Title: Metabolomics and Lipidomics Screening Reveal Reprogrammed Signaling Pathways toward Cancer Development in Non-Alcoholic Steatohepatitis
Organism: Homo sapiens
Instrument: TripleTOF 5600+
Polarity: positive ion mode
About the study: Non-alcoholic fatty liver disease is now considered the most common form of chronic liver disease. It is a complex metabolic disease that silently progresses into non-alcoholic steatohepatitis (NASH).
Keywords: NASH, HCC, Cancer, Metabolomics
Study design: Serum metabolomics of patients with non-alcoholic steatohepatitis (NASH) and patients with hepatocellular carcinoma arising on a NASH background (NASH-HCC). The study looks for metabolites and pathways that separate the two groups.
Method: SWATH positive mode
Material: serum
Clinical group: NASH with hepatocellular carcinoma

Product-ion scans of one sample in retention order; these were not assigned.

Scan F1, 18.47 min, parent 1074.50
mz | Rel. Int.
546.337 | 92
548.322 | 58
549.325 | 28
550.322 | 32
560.314 | 40
958.146 | 48
1035.609 | 27
1037.477 | 33
1050.688 | 50
1056.344 | 28
1056.637 | 25
1057.318 | 55
1057.634 | 34
1058.319 | 28
1058.622 | 42
1059.578 | 39
1060.383 | 100
1060.702 | 56
1062.415 | 25
1062.620 | 33
1063.284 | 22
1063.568 | 34
1064.606 | 22
1064.811 | 45
1066.591 | 76
1068.554 | 84
1069.688 | 22
1071.323 | 22

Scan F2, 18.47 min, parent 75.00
mz | Rel. Int.
51.024 | 5
53.003 | 11
53.041 | 5
55.055 | 5
57.035 | 6
58.028 | 7
58.064 | 5
59.050 | 100
60.054 | 6
60.082 | 7
61.037 | 14
69.044 | 30
70.065 | 12
72.045 | 7
72.081 | 7

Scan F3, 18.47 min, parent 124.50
mz | Rel. Int.
51.023 | 6
58.029 | 8
58.064 | 78
59.047 | 44
59.072 | 19
61.026 | 6
65.038 | 33
66.040 | 6
70.064 | 7
72.079 | 21
73.064 | 29
77.038 | 10
79.052 | 9
91.054 | 14
93.056 | 11
95.067 | 9
106.065 | 11
107.072 | 7
108.081 | 15
109.076 | 10
110.062 | 6
114.090 | 7
117.064 | 7
118.085 | 100
119.084 | 13
120.080 | 17
121.028 | 19
122.091 | 14

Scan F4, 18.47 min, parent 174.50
mz | Rel. Int.
59.051 | 13
73.065 | 27
77.039 | 15
83.088 | 12
91.055 | 12
93.068 | 18
102.092 | 16
105.070 | 12
107.080 | 13
128.064 | 13
131.083 | 13
132.081 | 18
133.064 | 21
135.044 | 34
135.105 | 22
136.048 | 12
143.085 | 15
144.078 | 12
149.024 | 60
150.029 | 12
151.112 | 26
152.146 | 16
158.096 | 26
158.155 | 100
162.113 | 32
163.041 | 20
163.123 | 17
170.092 | 17

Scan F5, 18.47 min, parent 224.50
mz | Rel. Int.
55.053 | 14
73.064 | 18
81.069 | 16
89.059 | 18
91.054 | 15
119.086 | 16
129.065 | 25
133.103 | 14
137.093 | 12
140.999 | 17
145.098 | 17
149.023 | 100
158.025 | 19
159.066 | 36
161.094 | 15
165.054 | 24
175.146 | 13
177.053 | 25
191.175 | 14
195.133 | 12
205.159 | 97
207.165 | 27
211.178 | 18
214.091 | 14
217.107 | 29
219.175 | 22
220.180 | 34
222.112 | 37

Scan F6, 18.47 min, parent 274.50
mz | Rel. Int.
57.070 | 4
149.023 | 100
150.026 | 11
205.084 | 6
256.296 | 10
270.313 | 6

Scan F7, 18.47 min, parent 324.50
mz | Rel. Int.
89.059 | 23
91.056 | 20
112.894 | 29
114.893 | 19
121.102 | 19
133.090 | 34
147.080 | 83
151.094 | 46
163.075 | 23
199.166 | 19
245.224 | 22
277.214 | 41
281.241 | 19
291.251 | 89
292.250 | 22
295.224 | 23
303.225 | 36
304.242 | 18
304.299 | 100
305.301 | 31
309.230 | 37
313.239 | 31
314.337 | 19
317.118 | 24
317.210 | 53
318.278 | 35
321.240 | 19
322.276 | 18

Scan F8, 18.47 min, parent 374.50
mz | Rel. Int.
85.028 | 14
89.060 | 17
112.895 | 10
129.054 | 10
133.086 | 27
144.100 | 9
147.077 | 17
149.022 | 45
163.073 | 13
177.115 | 10
195.121 | 20
239.146 | 9
255.137 | 11
303.242 | 10
335.279 | 100
336.279 | 26
341.252 | 10
351.199 | 10
352.307 | 17
355.070 | 14
355.230 | 12
356.077 | 10
357.267 | 14
363.248 | 14
364.253 | 9
365.204 | 16
371.104 | 14
371.247 | 11

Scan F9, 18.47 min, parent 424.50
mz | Rel. Int.
85.027 | 13
149.023 | 15
161.132 | 10
185.120 | 11
221.154 | 16
279.233 | 97
280.237 | 26
341.017 | 11
355.254 | 11
358.269 | 13
389.268 | 11
393.295 | 17
400.341 | 100
401.194 | 17
401.345 | 58
402.342 | 18
403.276 | 16
407.275 | 48
408.286 | 25
409.186 | 12
409.285 | 11
411.246 | 12
413.292 | 14
416.255 | 10
417.261 | 69
418.267 | 21
419.267 | 14
421.233 | 11

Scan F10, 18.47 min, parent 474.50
mz | Rel. Int.
147.066 | 18
184.073 | 35
249.188 | 15
279.230 | 62
280.233 | 16
341.015 | 59
342.017 | 20
429.092 | 33
429.328 | 16
430.090 | 17
443.320 | 17
445.120 | 53
446.118 | 16
450.356 | 34
451.305 | 29
451.356 | 23
457.275 | 16
459.306 | 16
461.284 | 74
462.281 | 16
463.324 | 26
464.312 | 37
465.331 | 32
467.278 | 100
467.352 | 34
468.280 | 24
468.365 | 22
469.246 | 41

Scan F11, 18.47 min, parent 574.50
mz | Rel. Int.
133.086 | 16
227.200 | 28
277.221 | 15
489.318 | 14
495.389 | 24
512.417 | 39
513.422 | 18
515.377 | 18
539.392 | 22
550.331 | 15
550.633 | 24
555.334 | 65
556.408 | 71
557.446 | 14
558.311 | 14
559.305 | 16
559.382 | 39
559.479 | 14
560.312 | 58
561.318 | 30
562.317 | 19
563.336 | 26
564.332 | 17
564.432 | 15
565.350 | 22
569.301 | 14
571.340 | 100
572.353 | 55

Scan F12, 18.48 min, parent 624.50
mz | Rel. Int.
133.084 | 9
177.111 | 6
227.200 | 7
277.217 | 7
281.053 | 7
355.070 | 25
356.070 | 9
533.341 | 6
546.331 | 6
556.436 | 21
557.440 | 9
600.465 | 10
601.474 | 7
603.407 | 28
604.405 | 16
607.356 | 6
610.184 | 40
611.180 | 18
612.180 | 20
613.176 | 8
615.435 | 9
616.174 | 24
617.180 | 12
620.435 | 100
621.352 | 13
621.434 | 46
622.372 | 7
622.443 | 20

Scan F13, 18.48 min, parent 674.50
mz | Rel. Int.
133.085 | 6
177.108 | 4
277.214 | 6
341.013 | 3
429.083 | 6
430.089 | 4
431.089 | 4
548.314 | 3
577.376 | 9
600.470 | 26
601.469 | 6
616.180 | 6
647.433 | 15
648.444 | 5
651.271 | 6
652.258 | 5
652.396 | 4
655.312 | 6
656.342 | 5
657.346 | 7
664.463 | 100
665.384 | 7
665.467 | 42
666.393 | 4
666.471 | 14
667.458 | 7
668.511 | 3
669.411 | 6

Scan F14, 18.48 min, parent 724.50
mz | Rel. Int.
133.086 | 4
177.116 | 4
184.073 | 4
548.312 | 4
621.406 | 9
627.465 | 5
644.499 | 20
645.499 | 7
665.425 | 9
691.461 | 14
704.428 | 3
704.469 | 4
708.370 | 5
708.491 | 100
709.401 | 7
709.496 | 50
710.494 | 23
711.401 | 3
711.501 | 3
712.498 | 4
713.446 | 4
714.352 | 3
714.491 | 3
716.354 | 3
722.438 | 3

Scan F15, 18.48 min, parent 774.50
mz | Rel. Int.
133.087 | 9
184.075 | 7
281.049 | 6
548.317 | 6
671.499 | 10
688.524 | 34
689.533 | 17
690.537 | 6
709.452 | 9
735.487 | 13
751.420 | 10
752.385 | 8
752.517 | 100
753.407 | 7
753.517 | 65
754.456 | 9
754.516 | 22
758.229 | 23
759.232 | 15
759.423 | 8
760.220 | 15
760.568 | 8
761.216 | 10
762.214 | 10
762.535 | 8
766.526 | 11
768.443 | 8
770.912 | 7

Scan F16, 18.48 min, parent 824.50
mz | Rel. Int.
355.074 | 20
546.326 | 32
548.323 | 31
564.514 | 18
565.504 | 18
732.543 | 99
733.552 | 31
753.476 | 32
771.441 | 20
804.409 | 19
805.472 | 18
807.598 | 24
811.382 | 23
811.520 | 82
812.523 | 44
813.508 | 32
814.519 | 24
814.604 | 32
815.669 | 36
816.372 | 31
817.213 | 17
817.483 | 100
818.448 | 24
818.494 | 30
819.473 | 26
820.482 | 27
820.575 | 17
821.525 | 28

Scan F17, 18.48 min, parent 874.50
mz | Rel. Int.
546.337 | 37
548.319 | 31
561.284 | 32
598.502 | 25
653.452 | 25
702.423 | 26
718.391 | 24
776.566 | 42
778.547 | 29
797.458 | 26
846.362 | 27
850.504 | 24
851.491 | 40
852.468 | 32
853.475 | 52
854.562 | 27
857.536 | 38
859.485 | 44
860.542 | 40
861.493 | 100
862.511 | 27
863.488 | 30
863.610 | 27
864.597 | 27
865.638 | 34
866.506 | 27
870.528 | 27
871.381 | 52

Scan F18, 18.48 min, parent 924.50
mz | Rel. Int.
546.331 | 93
548.315 | 100
550.304 | 50
676.412 | 45
694.391 | 77
750.346 | 58
752.323 | 53
754.314 | 56
766.278 | 48
790.277 | 49
806.292 | 44
810.301 | 50
812.272 | 47
826.271 | 50
884.228 | 58
888.206 | 46
902.449 | 76
905.539 | 91
906.261 | 70
906.605 | 64
908.231 | 64
909.503 | 47
910.269 | 50
910.604 | 58
911.441 | 50
915.443 | 50
916.464 | 56
916.693 | 44

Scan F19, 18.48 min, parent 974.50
mz | Rel. Int.
546.339 | 72
548.308 | 69
616.169 | 78
620.442 | 37
676.411 | 48
678.393 | 48
694.380 | 56
752.333 | 40
862.200 | 54
898.206 | 50
918.171 | 45
951.524 | 51
953.163 | 40
954.153 | 40
954.609 | 68
955.470 | 100
957.489 | 60
958.504 | 46
960.148 | 72
960.593 | 69
962.151 | 57
963.549 | 97
964.206 | 69
964.324 | 46
965.629 | 51
968.582 | 35
969.585 | 80
970.067 | 52

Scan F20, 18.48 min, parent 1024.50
mz | Rel. Int.
532.338 | 36
546.337 | 85
548.314 | 65
560.306 | 52
938.165 | 44
944.180 | 65
946.178 | 34
976.145 | 34
978.097 | 44
1001.573 | 35
1003.327 | 100
1003.483 | 30
1004.521 | 62
1008.567 | 35
1009.595 | 65
1010.570 | 40
1011.417 | 40
1011.612 | 40
1011.992 | 40
1012.539 | 45
1013.451 | 35
1016.368 | 50
1018.008 | 83
1019.635 | 55
1019.870 | 30
1020.470 | 35
1022.653 | 30
1024.509 | 30

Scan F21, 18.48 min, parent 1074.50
mz | Rel. Int.
112.894 | 27
489.244 | 26
548.321 | 68
940.169 | 41
1033.522 | 25
1050.626 | 25
1050.791 | 31
1051.597 | 25
1053.063 | 31
1053.576 | 25
1054.539 | 100
1055.245 | 31
1057.757 | 66
1059.486 | 25
1061.558 | 31
1062.540 | 53
1063.427 | 25
1063.722 | 25
1064.966 | 31
1065.535 | 56
1065.648 | 31
1066.601 | 88
1067.591 | 75
1067.945 | 25
1069.326 | 37
1069.940 | 50
1070.664 | 56
1071.604 | 98

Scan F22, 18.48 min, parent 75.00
mz | Rel. Int.
51.023 | 3
53.001 | 14
53.038 | 6
55.052 | 6
58.027 | 7
58.873 | 4
59.048 | 100
60.039 | 4
60.079 | 10
61.035 | 8
65.039 | 3
67.054 | 3
69.042 | 18
70.062 | 4
72.042 | 4
72.079 | 5
73.063 | 3

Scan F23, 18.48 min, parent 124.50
mz | Rel. Int.
55.054 | 11
58.065 | 53
59.049 | 41
59.072 | 20
65.039 | 23
69.070 | 7
72.080 | 16
73.064 | 33
77.038 | 12
78.043 | 7
79.053 | 14
80.050 | 7
91.053 | 9
93.060 | 12
100.076 | 9
103.054 | 6
106.068 | 6
107.076 | 6
108.080 | 8
111.088 | 8
116.066 | 6
117.069 | 6
118.085 | 100
119.087 | 22
120.089 | 7
121.029 | 16
121.088 | 6
122.094 | 19

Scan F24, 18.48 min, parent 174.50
mz | Rel. Int.
55.054 | 12
59.050 | 17
73.066 | 24
91.056 | 14
93.070 | 17
105.071 | 11
107.051 | 12
109.104 | 10
112.896 | 11
117.063 | 15
121.100 | 11
130.067 | 13
131.088 | 11
133.066 | 16
135.046 | 26
135.106 | 24
149.024 | 61
150.027 | 16
151.105 | 15
153.090 | 10
158.097 | 18
158.154 | 100
159.158 | 13
162.116 | 22
163.038 | 21
163.126 | 15
164.132 | 11
170.097 | 16

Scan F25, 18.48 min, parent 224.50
mz | Rel. Int.
55.053 | 14
57.068 | 18
69.069 | 15
73.063 | 18
91.053 | 21
93.070 | 15
103.053 | 14
121.027 | 15
122.923 | 14
129.069 | 19
145.101 | 19
147.112 | 14
149.022 | 100
155.067 | 16
157.099 | 14
159.063 | 18
165.052 | 28
173.080 | 13
175.146 | 14
177.054 | 13
177.126 | 13
187.115 | 15
205.157 | 98
206.154 | 14
207.166 | 25
217.105 | 17
219.177 | 14
220.181 | 34

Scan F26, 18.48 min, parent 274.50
mz | Rel. Int.
57.070 | 4
81.070 | 3
95.086 | 4
107.084 | 3
121.101 | 3
135.116 | 3
149.023 | 100
150.028 | 14
151.109 | 4
201.043 | 6
205.088 | 6
256.299 | 10
270.286 | 5
270.315 | 6

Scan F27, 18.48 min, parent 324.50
mz | Rel. Int.
89.059 | 14
112.895 | 16
114.891 | 23
131.083 | 15
133.088 | 22
147.079 | 70
151.095 | 39
163.072 | 22
193.159 | 14
199.160 | 23
212.241 | 15
277.216 | 34
279.234 | 14
291.252 | 74
295.224 | 20
297.243 | 25
301.134 | 21
304.299 | 100
305.301 | 25
307.236 | 22
309.219 | 22
311.248 | 30
312.320 | 13
313.237 | 17
317.111 | 16
317.207 | 46
318.215 | 15
321.222 | 20

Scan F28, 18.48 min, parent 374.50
mz | Rel. Int.
57.070 | 10
85.029 | 30
89.061 | 17
112.896 | 14
129.056 | 17
133.090 | 26
147.081 | 17
149.024 | 61
163.077 | 34
167.035 | 13
177.115 | 12
195.125 | 24
279.235 | 20
325.215 | 10
335.281 | 100
336.278 | 32
341.096 | 9
341.274 | 21
343.278 | 10
349.262 | 11
351.199 | 17
351.245 | 13
355.226 | 26
356.353 | 12
357.258 | 11
359.292 | 12
363.251 | 15
371.312 | 13

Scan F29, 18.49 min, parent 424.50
mz | Rel. Int.
85.028 | 17
133.088 | 10
137.133 | 8
177.121 | 7
185.118 | 7
221.153 | 13
279.233 | 61
280.236 | 13
341.269 | 9
357.278 | 8
400.345 | 100
401.193 | 8
401.294 | 17
401.346 | 39
402.344 | 8
403.329 | 9
405.231 | 7
407.278 | 34
408.284 | 19
409.202 | 9
409.297 | 15
410.305 | 8
411.314 | 8
412.316 | 9
415.283 | 7
417.264 | 33
417.338 | 7
418.270 | 14

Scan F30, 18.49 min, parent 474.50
mz | Rel. Int.
147.065 | 47
184.073 | 65
221.085 | 26
279.231 | 90
280.237 | 29
341.017 | 81
342.019 | 28
369.121 | 29
429.085 | 74
430.089 | 34
431.092 | 28
445.122 | 79
446.124 | 37
447.119 | 25
447.346 | 48
450.355 | 57
451.330 | 90
453.326 | 32
457.291 | 25
458.308 | 29
461.281 | 76
463.340 | 39
464.310 | 80
465.340 | 45
467.273 | 100
468.280 | 49
468.376 | 29
469.228 | 26

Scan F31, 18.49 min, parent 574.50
mz | Rel. Int.
133.086 | 28
227.199 | 31
277.216 | 18
489.320 | 17
495.389 | 17
512.410 | 40
539.397 | 34
550.322 | 18
550.628 | 18
553.335 | 25
555.332 | 65
556.434 | 39
557.368 | 17
557.441 | 21
559.294 | 17
559.382 | 62
559.465 | 21
560.314 | 72
560.389 | 18
561.315 | 42
562.323 | 25
563.348 | 32
564.344 | 21
564.439 | 27
565.354 | 42
568.315 | 18
571.336 | 100
572.341 | 99

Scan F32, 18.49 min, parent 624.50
mz | Rel. Int.
133.086 | 10
221.083 | 8
227.202 | 5
277.216 | 7
355.071 | 27
356.070 | 8
533.355 | 6
546.330 | 6
548.313 | 6
556.445 | 17
600.461 | 10
601.473 | 9
603.413 | 32
604.425 | 8
605.369 | 9
609.297 | 6
610.185 | 32
611.183 | 25
612.181 | 17
613.182 | 6
615.444 | 9
616.174 | 29
617.178 | 14
618.185 | 6
620.440 | 100
621.363 | 9
621.442 | 54
622.441 | 32

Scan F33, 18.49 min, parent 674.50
mz | Rel. Int.
133.087 | 5
177.112 | 3
277.217 | 4
355.070 | 4
429.090 | 8
430.093 | 5
546.334 | 4
577.375 | 7
600.464 | 15
601.475 | 6
616.172 | 9
621.403 | 4
647.436 | 18
648.436 | 5
651.258 | 5
652.409 | 4
653.440 | 4
655.312 | 8
657.340 | 6
659.398 | 6
661.417 | 6
662.333 | 4
664.466 | 100
665.374 | 5
665.469 | 44
666.396 | 4
666.465 | 16
671.478 | 5

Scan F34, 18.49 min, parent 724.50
mz | Rel. Int.
133.086 | 7
177.113 | 3
184.075 | 3
277.216 | 3
546.340 | 4
621.396 | 10
622.402 | 5
627.476 | 5
644.498 | 30
645.495 | 11
665.436 | 8
666.430 | 4
691.464 | 11
692.458 | 7
701.376 | 7
702.478 | 3
708.492 | 100
709.409 | 7
709.491 | 43
710.493 | 22
711.450 | 3
713.319 | 5
714.455 | 3
715.361 | 5
715.498 | 5
716.366 | 4
720.546 | 3

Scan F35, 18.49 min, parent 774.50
mz | Rel. Int.
184.072 | 9
415.026 | 6
546.328 | 8
688.521 | 46
689.514 | 15
709.439 | 12
711.455 | 9
735.491 | 15
752.512 | 100
753.507 | 55
754.452 | 18
754.512 | 14
755.426 | 7
755.510 | 10
757.373 | 7
758.206 | 26
759.238 | 18
759.331 | 8
759.419 | 11
760.221 | 16
761.234 | 7
762.220 | 9
763.508 | 7
767.333 | 10
767.563 | 10
768.476 | 17
769.468 | 10
771.506 | 7

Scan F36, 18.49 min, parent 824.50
mz | Rel. Int.
546.323 | 32
548.314 | 41
564.504 | 22
709.442 | 37
732.541 | 77
733.551 | 50
753.484 | 23
801.559 | 36
802.052 | 24
802.440 | 28
803.420 | 29
806.488 | 40
809.491 | 25
811.397 | 34
811.501 | 63
812.514 | 85
813.385 | 24
813.501 | 31
814.459 | 25
815.385 | 23
816.438 | 24
817.486 | 100
817.678 | 29
818.475 | 48
819.273 | 34
822.275 | 22
822.444 | 34
824.507 | 45

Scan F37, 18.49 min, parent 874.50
mz | Rel. Int.
530.358 | 36
546.337 | 66
548.309 | 52
549.312 | 37
586.521 | 36
660.439 | 42
736.330 | 38
776.584 | 100
850.500 | 61
851.455 | 39
854.487 | 74
855.418 | 65
856.524 | 57
858.595 | 44
859.088 | 39
861.475 | 92
861.534 | 44
862.518 | 70
862.607 | 79
863.621 | 39
864.402 | 42
865.528 | 55
868.513 | 60
870.507 | 44
870.585 | 84
871.369 | 35
872.372 | 48
872.489 | 59

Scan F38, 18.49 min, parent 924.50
mz | Rel. Int.
489.242 | 39
546.335 | 63
548.311 | 63
616.179 | 43
617.190 | 41
692.381 | 50
696.372 | 56
750.357 | 72
810.313 | 41
850.331 | 41
898.180 | 71
901.242 | 52
901.996 | 50
905.525 | 93
906.256 | 43
906.544 | 100
908.248 | 70
908.528 | 38
910.541 | 71
913.380 | 62
914.502 | 65
915.334 | 43
915.501 | 38
919.533 | 43
921.457 | 43
921.555 | 53
922.019 | 57
924.513 | 46

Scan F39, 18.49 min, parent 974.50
mz | Rel. Int.
112.896 | 35
530.356 | 46
546.336 | 100
547.338 | 35
548.314 | 80
549.320 | 49
561.278 | 41
616.176 | 41
678.426 | 63
690.404 | 46
826.232 | 38
858.190 | 38
904.209 | 58
952.840 | 48
955.466 | 41
955.697 | 43
956.034 | 48
956.192 | 67
957.667 | 41
959.424 | 59
960.148 | 51
960.607 | 48
961.494 | 78
962.137 | 59
964.142 | 38
965.313 | 81
965.575 | 38

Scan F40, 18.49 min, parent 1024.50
mz | Rel. Int.
544.307 | 48
546.320 | 74
547.336 | 51
548.312 | 97
616.163 | 24
942.188 | 48
944.189 | 36
969.169 | 24
985.602 | 55
1001.558 | 37
1002.194 | 56
1003.014 | 25
1003.485 | 25
1004.564 | 56
1005.556 | 31
1006.371 | 25
1006.667 | 25
1008.554 | 41
1008.747 | 31
1011.099 | 47
1012.550 | 50
1014.185 | 38
1015.657 | 47
1016.521 | 100
1016.668 | 81
1017.501 | 25
1017.670 | 75
1019.686 | 66

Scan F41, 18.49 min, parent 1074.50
mz | Rel. Int.
546.329 | 84
548.318 | 71
926.202 | 41
952.217 | 48
960.163 | 42
1050.869 | 81
1051.658 | 100
1052.591 | 88
1053.590 | 38
1055.557 | 85
1055.671 | 56
1056.631 | 56
1057.669 | 44
1057.765 | 38
1058.857 | 50
1060.096 | 44
1060.601 | 44
1062.787 | 50
1063.653 | 38
1064.192 | 44
1064.685 | 60
1064.865 | 31
1065.572 | 44
1068.268 | 31
1070.494 | 32
1071.400 | 32
1071.595 | 95
1072.611 | 73

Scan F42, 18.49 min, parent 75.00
mz | Rel. Int.
50.016 | 5
53.003 | 7
53.039 | 4
55.053 | 4
56.047 | 3
59.050 | 100
60.050 | 6
61.034 | 14
65.039 | 4
69.044 | 15
70.065 | 13
72.046 | 6
73.063 | 7

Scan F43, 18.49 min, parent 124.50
mz | Rel. Int.
51.023 | 9
53.039 | 8
55.054 | 11
58.065 | 100
59.049 | 55
59.073 | 33
65.040 | 37
67.048 | 9
71.056 | 10
72.081 | 29
73.064 | 45
77.038 | 19
79.051 | 10
80.052 | 8
91.053 | 24
93.035 | 10
93.058 | 19
100.076 | 13
103.056 | 11
107.075 | 15
108.036 | 11
108.080 | 26
109.075 | 10
114.090 | 14
118.086 | 97
119.089 | 13
121.028 | 23
122.097 | 17

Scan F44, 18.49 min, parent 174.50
mz | Rel. Int.
57.071 | 10
59.048 | 11
73.065 | 23
77.038 | 12
79.054 | 12
91.054 | 11
93.061 | 17
102.092 | 16
105.069 | 14
107.049 | 11
117.064 | 11
130.065 | 10
133.068 | 11
135.046 | 36
135.101 | 22
145.099 | 9
149.024 | 48
149.116 | 16
152.145 | 10
156.086 | 9
158.095 | 13
158.155 | 100
159.155 | 10
162.113 | 23
163.043 | 15
163.122 | 12
170.099 | 10
172.104 | 13

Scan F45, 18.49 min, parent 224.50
mz | Rel. Int.
69.070 | 14
77.038 | 20
79.054 | 14
91.054 | 23
93.070 | 14
95.086 | 12
105.070 | 15
121.030 | 13
129.069 | 13
135.119 | 13
145.098 | 19
149.024 | 84
155.075 | 14
159.065 | 23
165.056 | 15
177.058 | 18
177.127 | 13
204.142 | 13
205.159 | 100
206.163 | 17
207.173 | 21
209.154 | 13
214.087 | 18
215.142 | 17
217.107 | 24
219.177 | 29
220.184 | 32
222.112 | 19

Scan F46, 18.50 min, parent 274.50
mz | Rel. Int.
57.069 | 4
149.022 | 100
150.025 | 14
201.045 | 3
205.085 | 9
256.300 | 9
270.273 | 4
270.315 | 6

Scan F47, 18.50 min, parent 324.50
mz | Rel. Int.
89.060 | 19
91.054 | 23
112.895 | 30
119.085 | 20
133.096 | 29
147.080 | 95
151.097 | 30
163.073 | 21
199.169 | 19
277.216 | 32
279.230 | 19
289.218 | 29
291.192 | 18
291.251 | 87
295.232 | 24
297.244 | 31
301.139 | 19
303.254 | 24
304.300 | 100
305.305 | 23
307.241 | 22
309.235 | 22
313.236 | 37
317.117 | 30
317.211 | 51
318.209 | 24
319.233 | 20
321.237 | 33

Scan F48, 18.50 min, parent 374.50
mz | Rel. Int.
85.028 | 57
89.059 | 25
112.897 | 15
129.058 | 24
130.051 | 15
133.085 | 40
147.079 | 28
149.024 | 98
163.076 | 58
177.110 | 19
195.125 | 23
279.157 | 19
279.228 | 28
335.279 | 100
336.279 | 25
339.246 | 17
341.265 | 22
352.317 | 18
355.078 | 18
355.229 | 17
357.262 | 25
363.248 | 26
365.152 | 17
366.294 | 21
367.239 | 25
369.250 | 22
371.111 | 19
371.231 | 15

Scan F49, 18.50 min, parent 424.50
mz | Rel. Int.
85.028 | 12
149.024 | 5
185.121 | 7
221.153 | 9
279.236 | 56
280.240 | 18
283.120 | 6
285.162 | 5
341.269 | 9
343.268 | 7
391.291 | 6
400.344 | 100
401.190 | 7
401.348 | 64
402.351 | 13
403.228 | 5
403.327 | 5
405.272 | 10
407.276 | 24
408.286 | 22
409.288 | 10
411.249 | 7
411.301 | 10
413.322 | 6
415.273 | 6
417.266 | 31
418.265 | 9
419.287 | 8

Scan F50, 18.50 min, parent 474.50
mz | Rel. Int.
184.072 | 40
221.086 | 21
279.233 | 84
341.022 | 59
342.019 | 25
369.126 | 25
427.327 | 21
429.093 | 57
430.094 | 34
431.353 | 23
437.324 | 20
443.311 | 28
445.122 | 88
446.121 | 30
447.118 | 29
450.356 | 62
451.357 | 66
452.311 | 26
453.336 | 22
457.282 | 23
461.290 | 72
462.303 | 21
463.347 | 27
464.319 | 63
465.341 | 52
467.280 | 100
467.356 | 22
468.280 | 32

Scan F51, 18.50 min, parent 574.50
mz | Rel. Int.
133.084 | 19
227.201 | 29
277.215 | 23
279.232 | 16
489.326 | 17
512.417 | 39
533.378 | 16
550.307 | 16
550.370 | 15
550.632 | 22
551.322 | 15
553.314 | 22
555.329 | 64
556.343 | 23
556.424 | 25
559.280 | 14
559.381 | 70
559.476 | 19
560.317 | 56
560.378 | 20
561.310 | 30
562.316 | 15
563.333 | 21
564.437 | 15
565.348 | 25
566.346 | 15
571.337 | 100
572.355 | 70
